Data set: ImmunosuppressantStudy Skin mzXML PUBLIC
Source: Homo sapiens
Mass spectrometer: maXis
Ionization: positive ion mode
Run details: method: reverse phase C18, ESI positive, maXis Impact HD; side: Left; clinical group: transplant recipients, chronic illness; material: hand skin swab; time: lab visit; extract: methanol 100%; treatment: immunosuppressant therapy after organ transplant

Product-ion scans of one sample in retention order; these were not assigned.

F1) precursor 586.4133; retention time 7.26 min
(283.2619, 999)|(311.2981, 265)|(317.1731, 258)|(284.2655, 151)|(133.0862, 131)|(95.0821, 111)|(225.1140, 93)|(296.2481, 93)|(312.2997, 93)|(183.1014, 89)|(217.1941, 89)|(178.1049, 87)|(107.0868, 85)|(249.1011, 82)|(295.1914, 82)|(478.3974, 82)|(179.1269, 80)|(181.1208, 80)

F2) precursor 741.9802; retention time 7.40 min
(311.2950, 999)|(283.2639, 491)|(312.2985, 184)|(133.0860, 129)|(284.2679, 114)|(89.0574, 96)|(437.2351, 74)|(481.2566, 60)|(349.1927, 59)|(215.1772, 59)|(227.1318, 58)|(177.1128, 56)|(445.2486, 54)|(371.2301, 53)|(483.3657, 52)|(267.2650, 51)|(287.1470, 49)|(87.0456, 45)

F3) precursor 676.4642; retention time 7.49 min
(676.4665, 999)|(311.2933, 692)|(673.4356, 360)|(107.0825, 239)|(95.0858, 218)|(109.0983, 218)|(312.2965, 218)|(313.2733, 214)|(227.1266, 207)|(361.2288, 207)|(268.2889, 193)|(213.1102, 189)|(561.3177, 175)|(375.1813, 171)|(121.1036, 157)|(184.0711, 157)|(133.0873, 153)|(309.1880, 153)

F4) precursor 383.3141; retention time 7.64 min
(383.3132, 999)|(95.0830, 61)|(125.0618, 43)|(282.2786, 42)|(267.1659, 41)|(97.1035, 40)|(253.1909, 39)|(203.1852, 38)|(211.0954, 38)|(214.2509, 38)|(107.0833, 37)|(123.0810, 37)|(191.0715, 37)|(110.0731, 34)|(144.0764, 34)|(155.0214, 34)|(201.1635, 33)|(129.0455, 32)

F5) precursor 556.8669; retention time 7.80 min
(311.2943, 999)|(312.2969, 179)|(95.0870, 89)|(99.0424, 54)|(203.1799, 50)|(193.1157, 47)|(313.2776, 42)

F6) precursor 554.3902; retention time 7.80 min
(311.2946, 999)|(312.2965, 210)|(133.0882, 122)|(175.1027, 95)|(313.2773, 75)|(89.0580, 64)|(347.1694, 64)|(87.0438, 63)|(551.4296, 63)|(552.6508, 63)|(551.3542, 58)|(309.2745, 55)|(115.0760, 49)|(538.4149, 48)|(161.1022, 46)|(83.0500, 43)|(137.0940, 43)|(111.0782, 42)

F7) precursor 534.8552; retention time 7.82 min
(311.2943, 999)|(312.2954, 244)|(133.0868, 75)|(191.1813, 55)|(313.2750, 47)|(177.1112, 46)|(395.3292, 46)|(225.1123, 45)|(87.0424, 43)|(477.3186, 41)

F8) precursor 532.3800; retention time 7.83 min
(311.2937, 999)|(312.2976, 459)|(133.0895, 121)|(111.0443, 119)|(203.1272, 118)|(177.1078, 83)|(173.0807, 82)|(313.2758, 82)|(241.1456, 80)|(265.1641, 80)|(479.2493, 80)|(243.2141, 75)|(153.0513, 73)|(174.1303, 70)|(111.0823, 69)|(195.0683, 65)|(213.0752, 65)|(303.1425, 65)

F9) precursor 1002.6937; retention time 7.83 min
(311.2950, 999)|(312.2980, 219)|(1002.6965, 133)|(133.0869, 79)|(313.3015, 59)|(177.1122, 56)|(985.6678, 45)

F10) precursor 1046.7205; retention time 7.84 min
(311.2946, 999)|(312.2989, 297)|(1046.7262, 121)|(133.0871, 109)|(177.1137, 105)|(1044.6777, 80)|(261.1408, 74)|(313.3039, 69)|(569.3091, 67)|(1045.0559, 67)|(243.1250, 65)|(323.1644, 63)|(433.3096, 63)|(563.4112, 63)|(649.4527, 63)|(241.1439, 59)|(879.9989, 54)|(239.1503, 51)

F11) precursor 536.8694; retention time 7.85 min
(311.2946, 999)|(312.2987, 213)|(133.0865, 72)|(313.2969, 59)|(109.1012, 42)|(211.0574, 42)

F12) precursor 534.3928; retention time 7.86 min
(311.2939, 999)|(312.2990, 294)|(133.0857, 83)|(203.1266, 65)|(139.1122, 63)|(241.1433, 49)|(313.2698, 48)|(95.0865, 45)|(313.3062, 42)|(89.0596, 41)|(259.1478, 40)
